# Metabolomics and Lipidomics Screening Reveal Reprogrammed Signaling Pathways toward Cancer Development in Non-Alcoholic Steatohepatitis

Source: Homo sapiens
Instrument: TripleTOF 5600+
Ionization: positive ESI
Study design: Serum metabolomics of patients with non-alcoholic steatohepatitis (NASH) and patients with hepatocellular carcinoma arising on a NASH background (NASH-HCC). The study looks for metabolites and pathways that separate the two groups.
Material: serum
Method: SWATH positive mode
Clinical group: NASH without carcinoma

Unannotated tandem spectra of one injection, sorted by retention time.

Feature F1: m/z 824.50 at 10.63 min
801.4119 (100), 817.4188 (75), 818.4190 (72), 809.3425 (66), 821.3410 (60), 808.3608 (57), 803.3793 (48), 816.5048 (39), 808.8255 (37), 810.3209 (32), 804.0184 (30), 805.4217 (30), 824.5071 (28), 802.4456 (28), 814.3490 (27), 822.3697 (25), 813.3994 (25), 821.0184 (24), 821.4968 (24), 805.3414 (24), 801.0681 (24), 802.3091 (24), 819.4030 (23), 819.2731 (23), 802.8774 (23), 806.5256 (22), 820.5132 (22), 813.9238 (22)

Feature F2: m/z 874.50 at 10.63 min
861.4550 (100), 862.4508 (47), 871.3495 (24), 870.0298 (18), 852.5379 (17), 863.4575 (17), 869.5220 (17), 868.5201 (16), 860.7416 (16), 859.5339 (15), 846.8975 (15), 853.5380 (15), 860.1553 (15), 855.5128 (15), 863.3825 (14), 850.7028 (14), 858.3433 (13), 866.3053 (13), 851.5247 (12), 867.3021 (12), 859.4440 (12), 857.5372 (12), 854.5293 (12), 858.4875 (11), 871.7592 (11), 850.4843 (11), 861.3275 (10), 869.2334 (10)

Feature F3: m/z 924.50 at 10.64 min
905.4678 (100), 921.5093 (44), 906.4828 (37), 904.5809 (24), 922.5316 (23), 905.3708 (22), 900.5471 (22), 917.3387 (21), 918.7518 (19), 901.5306 (19), 902.5452 (19), 915.3846 (18), 910.2325 (18), 900.9003 (17), 911.9059 (17), 909.3454 (15), 915.5656 (14), 907.5368 (14), 908.4857 (13), 916.8882 (13), 909.5478 (13), 908.2358 (13), 917.7373 (13), 919.4129 (13), 907.4210 (12), 913.8699 (12), 901.1083 (12), 903.0401 (12)

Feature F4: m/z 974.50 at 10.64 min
965.5272 (100), 966.5336 (57), 967.5349 (54), 967.1501 (44), 951.5253 (43), 966.9510 (42), 972.2095 (37), 952.5527 (36), 960.5948 (35), 959.5519 (35), 971.5852 (34), 968.8375 (33), 958.5620 (30), 960.1266 (25), 966.7248 (24), 953.9873 (24), 946.0355 (23), 950.5567 (23), 971.8015 (22), 958.9367 (22), 968.9871 (21), 957.8017 (21), 943.3986 (21), 967.3207 (20), 946.2587 (20), 968.6062 (19), 968.2050 (19), 967.7380 (18)

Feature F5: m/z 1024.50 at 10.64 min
1009.5573 (100), 1010.5510 (48), 1011.5633 (23), 1016.3687 (20), 1020.6164 (14), 1005.5020 (14), 1018.5557 (13), 1021.4739 (13), 1014.5546 (10), 1006.2506 (10), 1009.1866 (10), 1019.6311 (10), 1012.8262 (10), 1002.3123 (9), 1008.5317 (9), 1012.5461 (9), 1012.1880 (9), 1016.6042 (8), 1000.9711 (8), 1013.8265 (8), 1019.8588 (8), 1022.5941 (8), 1017.8774 (8), 1021.5289 (7), 1019.1236 (7), 1005.1342 (7), 1022.1340 (7), 1015.4689 (7)

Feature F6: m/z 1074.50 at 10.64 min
1053.5814 (100), 1055.5645 (86), 1055.0417 (78), 1054.5363 (66), 1056.0422 (66), 1069.9750 (60), 1052.4583 (57), 1050.8344 (55), 1060.8370 (54), 1072.6595 (49), 1067.8676 (48), 1056.8741 (43), 1068.8734 (40), 1053.4614 (40), 1039.2819 (39), 1057.4358 (38), 1063.0627 (34), 1068.2352 (33), 1043.3951 (32), 1072.8666 (32), 1065.5967 (30), 1047.2444 (30), 1072.1959 (29), 1069.3801 (28), 1054.2479 (28), 1059.6858 (28), 1060.6389 (28), 1036.5876 (28)

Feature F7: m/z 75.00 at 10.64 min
59.0490 (100), 61.0392 (20), 53.0029 (15), 70.0637 (12), 69.0461 (12), 60.0483 (10), 58.0657 (7), 72.0776 (7), 56.0528 (6), 60.0794 (5), 65.0396 (5), 53.0402 (5), 58.0291 (4), 54.0022 (3), 72.0412 (3), 51.0247 (2)

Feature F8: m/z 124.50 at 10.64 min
58.0660 (100), 118.0884 (85), 59.0501 (31), 65.0393 (21), 59.0740 (18), 121.0317 (18), 73.0670 (15), 84.0801 (14), 55.0559 (13), 70.0668 (12), 114.0670 (12), 77.0399 (12), 119.0925 (10), 67.0536 (8), 93.0572 (8), 91.0549 (8), 84.9604 (7), 122.0961 (7), 83.0597 (7), 72.0831 (7), 56.0504 (7), 114.0916 (6), 61.0343 (5), 58.0298 (5), 51.0232 (5), 116.0673 (5), 115.0567 (5), 121.0967 (4)

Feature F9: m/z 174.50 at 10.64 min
162.1115 (100), 135.0450 (73), 149.0246 (70), 170.0936 (36), 107.0490 (32), 152.0179 (31), 155.0871 (30), 163.0410 (30), 160.0927 (27), 130.0837 (26), 157.0936 (24), 158.0915 (24), 163.1191 (22), 171.1485 (22), 121.0918 (21), 120.0821 (21), 70.0648 (21), 137.0960 (21), 84.9602 (21), 135.1010 (20), 133.0675 (20), 158.1522 (20), 152.1395 (20), 79.0530 (19), 103.0497 (19), 161.0970 (17), 93.0676 (16), 59.0503 (16)

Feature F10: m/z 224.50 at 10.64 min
149.0241 (100), 205.1604 (71), 217.1095 (47), 121.0276 (43), 222.0807 (40), 208.1078 (32), 220.1821 (30), 177.0533 (29), 203.0543 (27), 165.0563 (27), 93.0671 (26), 219.1772 (25), 91.0546 (24), 221.1897 (24), 176.0679 (23), 129.0683 (21), 222.1183 (20), 206.1645 (19), 219.0510 (19), 161.0914 (19), 145.1033 (19), 155.0708 (19), 191.1175 (18), 200.1386 (18), 159.0701 (17), 135.1210 (17), 214.0879 (17), 163.0414 (17)

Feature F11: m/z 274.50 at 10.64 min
149.0216 (100), 150.0246 (18), 205.0843 (14), 270.2809 (5), 260.1639 (5), 258.1101 (5), 241.1410 (4), 57.0695 (4), 251.1615 (4), 121.0287 (4), 85.0268 (4), 257.1085 (4), 261.1547 (3), 255.1107 (3), 193.0902 (3), 104.1053 (3), 161.0923 (3), 206.0862 (2), 235.1079 (2), 229.2197 (2), 123.0404 (2), 212.1344 (2), 239.1502 (2), 201.0426 (2), 255.2343 (2), 153.0924 (2), 253.1807 (2), 115.0750 (2)

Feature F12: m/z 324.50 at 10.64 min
310.2014 (100), 85.0280 (60), 312.2158 (56), 308.1848 (42), 311.2037 (36), 315.1348 (31), 301.1217 (26), 283.1065 (16), 255.1158 (16), 313.2168 (15), 300.2209 (15), 249.1102 (13), 174.0896 (12), 269.1255 (12), 231.1125 (11), 241.0992 (11), 147.0776 (11), 291.1363 (10), 309.2016 (10), 251.1250 (10), 216.1074 (9), 302.1334 (9), 317.1187 (9), 215.1191 (9), 144.1026 (7), 123.1166 (7), 212.0920 (7), 190.0872 (7)

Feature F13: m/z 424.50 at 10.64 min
415.2486 (100), 207.0335 (76), 221.0835 (69), 133.0875 (61), 409.1924 (61), 295.1047 (60), 420.2635 (55), 299.1413 (54), 112.8959 (52), 149.0279 (52), 412.2374 (47), 281.0538 (41), 414.2720 (40), 99.0444 (38), 411.1945 (37), 177.1136 (35), 407.2068 (32), 421.3045 (31), 410.2421 (30), 89.0590 (30), 413.2594 (29), 407.1604 (27), 420.7587 (27), 409.2632 (26), 408.1246 (26), 185.1167 (25), 416.3569 (25), 401.1766 (25)

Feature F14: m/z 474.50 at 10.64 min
445.1193 (100), 341.0164 (99), 429.0870 (92), 453.2113 (62), 133.0865 (54), 430.0941 (40), 369.1185 (31), 221.0843 (31), 147.0654 (30), 446.1276 (30), 459.1813 (29), 454.2321 (28), 342.0172 (27), 459.2824 (26), 447.1182 (24), 463.2858 (24), 295.1050 (24), 343.0204 (24), 467.1846 (24), 460.2940 (23), 288.1592 (22), 370.1188 (21), 207.0327 (20), 89.0599 (20), 177.1132 (19), 465.2580 (19), 281.0515 (19), 371.1152 (19)

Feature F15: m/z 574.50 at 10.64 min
470.2659 (100), 570.3090 (75), 345.1809 (44), 471.2688 (42), 571.3142 (33), 510.2928 (19), 572.3141 (13), 346.1845 (11), 343.1640 (10), 344.1718 (10), 412.3206 (9), 472.2684 (8), 511.2868 (7), 469.2602 (5), 492.2798 (5), 468.2517 (5), 133.0864 (5), 430.3363 (5), 553.3146 (4), 552.2929 (4), 555.2566 (4), 563.4169 (4), 353.1801 (3), 512.2952 (3), 569.3981 (3), 559.4952 (3), 221.0798 (3), 466.2282 (3)

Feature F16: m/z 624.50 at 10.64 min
617.3287 (100), 619.4892 (81), 618.3350 (53), 610.1785 (46), 620.4877 (38), 617.4672 (35), 355.0685 (31), 612.1804 (31), 611.1807 (25), 615.3074 (24), 613.3057 (21), 492.2441 (16), 615.4415 (15), 221.0835 (13), 616.3276 (13), 508.2147 (12), 619.3684 (12), 339.2493 (12), 301.0361 (12), 613.4195 (11), 356.0716 (11), 613.1866 (11), 618.4781 (11), 217.0154 (10), 621.4959 (10), 612.3737 (9), 281.0512 (9), 609.2742 (9)

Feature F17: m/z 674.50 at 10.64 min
655.3066 (100), 429.0913 (31), 617.3339 (30), 656.3152 (27), 633.3065 (27), 657.3423 (26), 651.3043 (22), 669.3309 (20), 301.0393 (20), 662.3945 (19), 671.2747 (18), 663.4275 (18), 341.0156 (16), 618.3397 (15), 663.2990 (15), 661.3157 (14), 554.1912 (14), 667.3004 (14), 653.2819 (14), 634.3214 (14), 654.2941 (13), 355.1295 (13), 657.2953 (13), 575.1064 (13), 668.3459 (13), 665.3352 (12), 657.3890 (12), 221.0820 (12)

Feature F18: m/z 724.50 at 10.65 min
701.3770 (100), 718.4182 (87), 721.3414 (52), 608.1384 (44), 699.2746 (43), 715.3174 (43), 719.4353 (42), 718.2498 (39), 717.3842 (39), 610.1337 (36), 714.3145 (34), 720.4236 (31), 713.3371 (31), 672.2469 (29), 713.4294 (29), 708.4025 (29), 718.9030 (28), 703.3366 (28), 700.2812 (28), 607.1376 (28), 714.3791 (27), 707.4037 (27), 710.4410 (25), 698.7866 (25), 715.0172 (24), 645.3305 (24), 705.3889 (23), 421.0438 (22)

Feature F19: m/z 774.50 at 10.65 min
414.3001 (100), 762.4495 (90), 757.3885 (81), 761.3707 (66), 756.4012 (55), 758.2188 (55), 763.4745 (49), 752.3197 (45), 759.2339 (42), 770.3965 (39), 765.4114 (38), 415.2985 (38), 766.1562 (36), 760.2147 (36), 753.3489 (36), 772.2607 (35), 766.4816 (35), 771.4080 (33), 764.2069 (32), 759.3596 (29), 764.8024 (29), 767.4634 (28), 769.0839 (28), 758.4404 (27), 432.3147 (26), 767.2055 (26), 768.2573 (26), 759.4581 (24)

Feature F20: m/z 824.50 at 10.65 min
817.4169 (100), 808.3564 (50), 801.4022 (48), 821.3633 (42), 802.4697 (31), 809.3606 (30), 805.4107 (30), 813.5093 (30), 818.4332 (29), 812.5197 (27), 810.3445 (22), 812.3393 (22), 803.4040 (22), 824.4891 (21), 820.9197 (21), 807.6922 (21), 822.3388 (21), 808.8331 (20), 807.5075 (20), 819.4150 (20), 816.9294 (19), 804.4293 (19), 805.6160 (19), 812.9527 (18), 814.4838 (18), 805.8483 (18), 820.3569 (17), 815.3497 (17)

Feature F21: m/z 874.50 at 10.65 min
861.4498 (100), 863.0137 (34), 860.7327 (30), 862.4545 (28), 857.5533 (28), 872.3762 (27), 864.3342 (26), 870.2241 (26), 868.5127 (26), 861.3604 (25), 700.4093 (23), 856.8744 (22), 853.5367 (22), 869.2105 (21), 872.9348 (21), 852.3530 (21), 859.1174 (21), 851.9330 (21), 860.5334 (20), 852.5199 (20), 846.3655 (20), 762.3693 (20), 870.0480 (19), 856.5451 (19), 856.3384 (19), 853.9244 (19), 850.4524 (19), 866.7979 (19)

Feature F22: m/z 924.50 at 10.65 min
905.4700 (100), 921.5073 (60), 906.4835 (44), 922.4911 (38), 907.4680 (27), 905.5463 (21), 908.2478 (19), 904.3564 (19), 910.5800 (19), 914.5475 (17), 916.5588 (17), 915.5696 (16), 903.4373 (15), 911.7119 (15), 908.5074 (14), 915.3734 (14), 902.5452 (13), 902.3645 (13), 920.4426 (13), 918.3615 (13), 918.7389 (13), 914.1559 (13), 907.2618 (13), 909.3411 (13), 911.5312 (13), 909.5683 (12), 909.4514 (12), 907.5518 (12)

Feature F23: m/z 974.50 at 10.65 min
965.5220 (100), 966.5154 (66), 968.5488 (33), 960.2037 (29), 967.1260 (27), 967.5485 (26), 966.9211 (25), 953.8008 (25), 971.5997 (23), 967.3332 (22), 969.4078 (21), 958.5790 (21), 966.7574 (20), 951.3582 (20), 966.3822 (19), 962.6288 (19), 950.5503 (19), 954.4639 (19), 970.7854 (18), 966.5654 (17)

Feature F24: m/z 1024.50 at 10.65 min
1010.5508 (100), 1009.5539 (87), 1006.5944 (36), 1019.9033 (29), 1005.3549 (25), 1016.6352 (25), 1005.9598 (25), 1011.5695 (23), 1013.2072 (23), 1011.4341 (23), 1022.6202 (22), 1001.6166 (22), 1001.2126 (21), 1020.3157 (20), 1000.6072 (19), 992.5847 (19), 1017.4600 (19), 1021.4128 (19), 1001.9833 (19), 1004.6248 (18), 1003.8810 (18), 1022.1152 (18), 1014.6458 (18), 1007.1124 (17), 1014.8865 (17), 997.5990 (17), 1001.3848 (17), 999.3570 (17)

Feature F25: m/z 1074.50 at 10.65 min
1053.5964 (100), 1054.5471 (93), 1055.5643 (57), 1068.2538 (42), 1051.8141 (41), 1055.0575 (39), 1071.5452 (36), 1056.4744 (33), 1064.4752 (30), 1052.3596 (30), 1064.6338 (30), 1067.5510 (29), 1057.2366 (28), 1062.7471 (28), 1066.5686 (27), 1050.8136 (27), 1067.6675 (26), 1072.7308 (26), 1060.8179 (26), 1051.5670 (26), 1061.8289 (25), 1065.5342 (24), 1065.1460 (24), 1053.4377 (24), 1049.6394 (24), 1047.8219 (24), 1059.1250 (22), 1057.7758 (22)

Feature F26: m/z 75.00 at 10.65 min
59.0508 (100), 61.0407 (15), 69.0453 (15), 53.0024 (11), 60.0454 (9), 60.0792 (9), 54.0054 (6), 53.0410 (6), 55.0559 (5), 72.0794 (5), 51.0231 (4), 57.0362 (4), 58.0272 (3), 72.0448 (3), 56.0520 (3), 58.0651 (3), 70.0682 (2), 50.0153 (2), 55.8775 (1), 65.0381 (1)

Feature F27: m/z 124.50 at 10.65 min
118.0880 (100), 58.0655 (68), 59.0502 (21), 121.0310 (15), 59.0733 (15), 65.0398 (14), 84.0797 (13), 70.0667 (13), 117.0707 (11), 119.0896 (9), 72.0811 (9), 79.0542 (8), 122.0982 (6), 91.0551 (6), 114.0661 (6), 55.0552 (6), 73.0670 (6), 77.0379 (6), 100.0751 (6), 83.0643 (6), 86.0948 (6), 78.0351 (6), 86.0670 (5), 84.0454 (5), 120.0847 (5), 60.0773 (5), 109.0116 (5), 93.0363 (5)

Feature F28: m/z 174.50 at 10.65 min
162.1115 (100), 149.0246 (43), 135.0433 (34), 171.1490 (28), 120.0789 (27), 157.0962 (24), 135.1048 (23), 160.0981 (23), 130.0838 (21), 107.0508 (21), 163.0399 (21), 103.0456 (20), 84.0812 (19), 143.1183 (19), 65.0398 (19), 152.0631 (18), 172.1032 (18), 133.0650 (17), 159.0726 (17), 117.0632 (17), 55.0530 (17), 70.0656 (17), 93.0630 (17), 170.0942 (17), 165.0979 (16), 73.0641 (16), 158.0945 (16), 89.0655 (16)

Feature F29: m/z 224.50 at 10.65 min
149.0209 (100), 205.1595 (52), 121.0277 (39), 222.0746 (37), 159.0638 (36), 203.0526 (33), 220.1785 (27), 93.0674 (27), 208.1250 (25), 219.1737 (24), 129.0679 (22), 149.0577 (21), 73.0645 (21), 165.0529 (20), 217.1062 (20), 91.0544 (19), 207.1659 (18), 145.0982 (18), 155.0727 (18), 158.0256 (17), 206.0932 (17), 177.0514 (16), 177.1223 (16), 173.0808 (15), 77.0387 (15), 69.0668 (15), 209.1985 (15), 119.0838 (14)

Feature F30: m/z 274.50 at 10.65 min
149.0220 (100), 150.0244 (12), 205.0846 (9), 260.1653 (6), 258.1093 (6), 270.2768 (5), 121.0279 (4), 235.1356 (4), 241.1427 (4), 85.0277 (4), 251.1756 (3), 206.0893 (3), 259.1133 (3), 253.1261 (3), 57.0694 (3), 139.1100 (3), 261.1654 (3), 239.1534 (3), 252.1552 (2), 133.0898 (2), 240.1643 (2), 207.0975 (2), 203.0995 (2), 266.1853 (2), 265.1804 (2), 236.1473 (2), 193.0894 (2), 191.1112 (2)

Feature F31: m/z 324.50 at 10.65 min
310.2032 (100), 312.2166 (57), 85.0282 (41), 308.1883 (31), 301.1234 (27), 315.1332 (24), 311.2098 (20), 249.1138 (16), 255.1188 (13), 300.2170 (13), 313.2201 (13), 307.2519 (12), 251.1316 (11), 147.0786 (11), 283.1096 (11), 241.0968 (11), 216.1023 (10), 253.1389 (10), 136.0745 (9), 291.1311 (9), 123.1181 (9), 317.1201 (9), 231.1123 (8), 174.0920 (7), 287.1350 (7), 321.1310 (7), 309.1930 (7), 144.0924 (7)

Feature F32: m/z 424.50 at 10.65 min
415.2546 (100), 295.1050 (66), 412.2440 (60), 112.8962 (60), 409.1935 (58), 133.0865 (56), 416.3533 (56), 381.2285 (47), 411.2363 (44), 149.0264 (41), 221.0858 (41), 207.0326 (40), 247.1420 (39), 421.1760 (38), 397.2629 (37), 419.1888 (37), 114.8929 (35), 297.0987 (32), 413.2392 (32), 387.2467 (30), 411.1836 (30), 341.0257 (29), 185.1136 (29), 413.2792 (27), 371.2394 (27), 208.0306 (26), 412.7477 (25), 89.0591 (25)

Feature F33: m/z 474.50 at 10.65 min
445.1210 (100), 341.0159 (75), 453.2016 (56), 429.0846 (48), 221.0846 (46), 459.2858 (42), 446.1203 (37), 369.1209 (36), 133.0844 (35), 465.1947 (30), 147.0648 (29), 451.1626 (28), 465.2560 (28), 207.0310 (27), 342.0201 (27), 430.0917 (26), 447.1215 (25), 459.1748 (24), 281.0469 (23), 441.2990 (22), 456.2693 (22), 431.0895 (22), 288.1592 (21), 463.2834 (21), 177.1099 (19), 472.7979 (18), 472.2545 (18), 253.1989 (18)

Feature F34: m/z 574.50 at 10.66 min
470.2687 (100), 570.3148 (66), 345.1834 (43), 471.2746 (38), 571.3179 (30), 510.2893 (18), 343.1646 (11), 344.1759 (11), 346.1867 (9), 572.3221 (8), 412.3253 (8), 472.2743 (7), 511.2991 (6), 568.2907 (5), 569.3083 (5), 561.3882 (4), 468.2607 (4), 492.2849 (4), 552.3036 (4), 469.2693 (4), 353.1742 (4), 541.2515 (4), 563.4337 (3), 553.3248 (3), 559.4828 (3), 563.2502 (3), 555.2531 (3), 560.3388 (3)

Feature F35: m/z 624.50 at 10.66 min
617.3348 (100), 619.4899 (84), 610.1864 (71), 612.1814 (42), 611.1851 (38), 618.3307 (35), 355.0703 (32), 620.4949 (31), 619.3746 (31), 617.4687 (26), 221.0831 (18), 613.1879 (17), 615.3124 (16), 301.0408 (16), 615.4397 (15), 315.0571 (15), 356.0699 (14), 616.3114 (14), 608.3866 (14), 554.1860 (13), 620.3854 (13), 618.4812 (12), 508.2194 (12), 217.0143 (12), 613.2977 (11), 613.4285 (11), 621.5042 (11), 281.0490 (10)

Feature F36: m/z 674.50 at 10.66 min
655.2994 (100), 657.3057 (32), 656.3096 (27), 651.3039 (27), 652.4101 (24), 301.0358 (23), 669.3157 (23), 653.3053 (22), 672.2807 (20), 221.0819 (19), 429.0851 (19), 663.3212 (18), 617.3479 (18), 573.1634 (17), 654.2758 (16), 657.3875 (15), 430.0889 (15), 341.0179 (15), 664.3187 (14), 663.3983 (14), 633.3121 (14), 658.3764 (13), 671.2599 (13), 133.0847 (13), 650.3306 (12), 554.2014 (12), 656.3851 (12), 670.1174 (12)

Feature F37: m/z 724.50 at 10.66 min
701.3613 (100), 712.3863 (60), 721.3648 (56), 707.4352 (56), 713.3530 (53), 671.2515 (50), 717.3721 (49), 709.4344 (49), 699.7862 (47), 711.3507 (45), 607.1266 (44), 609.1313 (43), 718.4044 (42), 708.4238 (42), 608.1329 (39), 718.2679 (38), 672.2538 (37), 720.4392 (37), 610.1393 (36), 625.1224 (36), 421.0432 (34), 704.3427 (33), 177.0839 (32), 698.7875 (32), 719.3604 (31), 714.3265 (30), 718.9097 (30), 714.4283 (29)

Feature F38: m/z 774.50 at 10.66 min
414.3065 (100), 759.2370 (85), 761.3922 (76), 768.1606 (75), 767.1825 (74), 762.4567 (74), 763.4583 (74), 757.4151 (71), 766.1569 (69), 758.2319 (57), 752.3838 (56), 768.4919 (54), 755.8027 (50), 759.5872 (49), 756.4197 (46), 771.3524 (44), 752.9534 (44), 754.4641 (42), 752.8497 (42), 767.3931 (41), 758.3804 (41), 758.4723 (38), 769.4705 (38), 770.3934 (36), 762.4926 (35), 769.1710 (35), 761.2078 (35)

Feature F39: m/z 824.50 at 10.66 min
817.4159 (100), 821.3622 (82), 808.3559 (75), 809.3471 (74), 802.4284 (58), 815.3861 (57), 801.4630 (54), 818.4247 (52), 808.4772 (45), 800.4368 (43), 812.5114 (43), 805.4049 (38), 810.3594 (36), 806.4777 (33), 812.3822 (31), 812.9186 (30), 806.3504 (29), 801.3522 (29), 803.3851 (29), 804.3831 (29), 813.5135 (28), 814.3749 (27), 803.4703 (26), 112.8970 (24), 805.3532 (24), 819.4161 (23)

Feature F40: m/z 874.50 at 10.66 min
861.4387 (100), 862.4576 (30), 868.5136 (22), 860.4454 (20), 856.5516 (15), 862.3527 (13), 853.3668 (13), 872.5384 (13), 867.5253 (13), 863.4516 (13), 854.5185 (13), 865.7277 (12), 858.5379 (11), 869.1306 (11), 866.3646 (10), 866.8260 (10), 869.5424 (10), 865.3693 (10), 860.7371 (10), 863.3295 (10), 858.3976 (9), 860.9335 (9), 812.4372 (9), 872.4527 (9), 859.6544 (9)

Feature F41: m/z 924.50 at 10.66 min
905.4739 (100), 906.4751 (44), 921.4800 (40), 907.4744 (27), 922.5084 (26), 904.5689 (21), 904.7639 (17), 901.5338 (15), 902.5400 (15), 900.9065 (14), 901.7556 (14), 917.4251 (13), 894.2731 (13), 905.0730 (12), 900.5790 (12), 905.3771 (12), 902.1751 (12), 903.4537 (12), 906.3599 (11), 902.3877 (11), 907.3840 (11), 903.8356 (11), 911.5540 (11), 910.0540 (10), 901.1530 (10), 914.2764 (9), 914.3499 (9)

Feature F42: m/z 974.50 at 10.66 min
965.5242 (100), 966.5290 (50), 967.5357 (47), 951.5236 (43), 967.3491 (27), 959.9749 (27), 972.3795 (26), 966.9385 (26), 967.1305 (23), 972.9012 (23), 964.4174 (23), 960.2078 (22), 960.7761 (21), 964.1655 (20), 957.0992 (18), 965.4163 (17), 963.1523 (17), 959.1472 (17), 952.5677 (17), 969.5955 (17), 958.6000 (17), 962.4061 (17)

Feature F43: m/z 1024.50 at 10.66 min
1009.5604 (100), 1010.5516 (35), 1011.5570 (26), 1009.4496 (13), 1012.3616 (13), 1012.5624 (12), 1005.4689 (12), 1008.0502 (11), 1017.3536 (11), 1014.6309 (11), 1012.8359 (11), 1003.9760 (10), 1020.6371 (10), 1007.3475 (10), 1006.8107 (9), 1013.6404 (9), 1018.4378 (9), 1010.4286 (9), 1017.9446 (9), 1014.4507 (9), 876.2861 (9), 1019.1429 (9), 992.2795 (9), 1005.5793 (8), 1020.4170 (8), 1001.6449 (8), 999.1381 (8), 1008.4753 (8)

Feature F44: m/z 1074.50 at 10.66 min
1053.5769 (100), 1054.5851 (93), 1055.5671 (66), 1056.0826 (54), 1053.3666 (53), 1056.8345 (51), 1055.0145 (45), 1060.3143 (44), 1051.5807 (36), 1070.4596 (35), 1064.4822 (35), 1050.8093 (34), 1071.0627 (32), 1070.7887 (30), 1070.2711 (29), 1066.0397 (29), 1066.5424 (28), 1071.2668 (28), 1064.1075 (28), 1061.4718 (28), 1051.0922 (27), 1059.6238 (27), 1052.3002 (26), 1070.5376 (25), 1054.3033 (25), 1063.6289 (24), 1050.6218 (24), 1070.1664 (23)

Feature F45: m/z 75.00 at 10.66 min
59.0527 (100), 69.0462 (24), 61.0400 (15), 53.0433 (11), 53.0029 (8), 58.0690 (8), 60.0812 (6), 65.0399 (6), 60.0485 (5), 55.0554 (5), 56.0509 (4), 72.0443 (2), 70.0657 (2), 72.0806 (2), 73.0678 (2), 50.0183 (1)

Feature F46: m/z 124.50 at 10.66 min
118.0875 (100), 58.0658 (72), 59.0497 (26), 59.0718 (17), 70.0652 (17), 73.0672 (14), 121.0320 (13), 65.0393 (13), 84.0812 (12), 72.0816 (10), 91.0554 (9), 77.0400 (9), 119.0920 (9), 122.0951 (8), 84.0457 (8), 117.0628 (7), 69.0725 (7), 82.0654 (6), 114.0673 (6), 120.0880 (6), 56.0494 (6), 121.0834 (6), 79.0561 (5), 93.0589 (5), 66.0436 (5), 93.0418 (5), 109.0096 (4), 81.0715 (4)

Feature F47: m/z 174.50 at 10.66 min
162.1139 (100), 149.0241 (100), 135.0437 (73), 157.0984 (47), 91.0549 (41), 130.0821 (38), 70.0657 (36), 171.1478 (34), 152.0161 (33), 163.0390 (32), 115.0547 (30), 171.1046 (29), 160.0897 (29), 84.0814 (28), 170.0945 (28), 163.1167 (27), 133.0642 (24), 129.0665 (23), 105.0711 (23), 107.0479 (23), 120.0832 (23), 158.0961 (22), 143.1149 (22), 77.0400 (21), 155.0594 (20), 158.1556 (19), 131.0913 (19), 55.0539 (19)

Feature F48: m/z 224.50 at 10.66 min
149.0235 (100), 205.1581 (68), 121.0279 (40), 222.0744 (29), 159.0634 (24), 93.0721 (23), 91.0551 (22), 165.0560 (22), 220.1763 (22), 69.0709 (20), 73.0649 (20), 173.0878 (19), 118.0663 (17), 209.2024 (16), 217.1032 (16), 77.0402 (16), 79.0556 (15), 129.0718 (15), 119.0823 (15), 207.1649 (15), 161.0938 (15), 219.1774 (14), 112.8970 (14), 117.0695 (14), 204.1555 (14), 121.0651 (13), 105.0706 (13), 155.0748 (13)

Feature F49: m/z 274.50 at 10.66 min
149.0245 (100), 150.0279 (12), 205.0882 (7), 121.0290 (3), 85.0295 (3), 271.2054 (3), 241.1471 (3), 57.0700 (3), 133.0912 (2), 251.1873 (2), 260.1684 (2), 258.1150 (2), 255.1186 (2), 262.1346 (2), 221.1210 (2), 104.1080 (2), 257.1495 (1), 270.2862 (1), 139.1102 (1), 183.1049 (1), 193.0848 (1), 252.1512 (1), 207.1058 (1), 266.1978 (1), 177.1024 (1), 201.0460 (1), 161.0967 (1), 240.1578 (1)

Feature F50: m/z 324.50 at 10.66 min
310.2039 (100), 312.2204 (61), 85.0287 (51), 301.1275 (35), 300.2178 (30), 308.1891 (30), 315.1362 (27), 311.2022 (23), 251.1293 (14), 255.1169 (11), 283.1076 (11), 321.1366 (11), 287.1388 (11), 263.2385 (10), 174.0922 (10), 309.1913 (10), 148.0790 (10), 313.2167 (8), 162.0951 (8), 231.1168 (7), 317.1222 (7), 241.0967 (7), 269.1304 (7), 241.1419 (7), 190.0910 (7), 286.0666 (7), 157.0508 (6), 301.2228 (6)

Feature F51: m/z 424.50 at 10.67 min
409.1856 (100), 415.2547 (71), 416.3505 (55), 413.2559 (55), 221.0847 (50), 207.0312 (49), 295.0966 (49), 133.0844 (48), 112.8939 (40), 421.1881 (40), 410.1999 (39), 281.0472 (37), 341.0255 (36), 400.2646 (35), 401.2579 (35), 412.2378 (31), 223.0795 (30), 404.1495 (29), 299.1420 (29), 147.0623 (28), 177.1123 (28), 89.0577 (28), 421.2374 (27), 411.1804 (27), 255.1245 (26), 99.0437 (26), 296.1100 (25), 185.1199 (25)
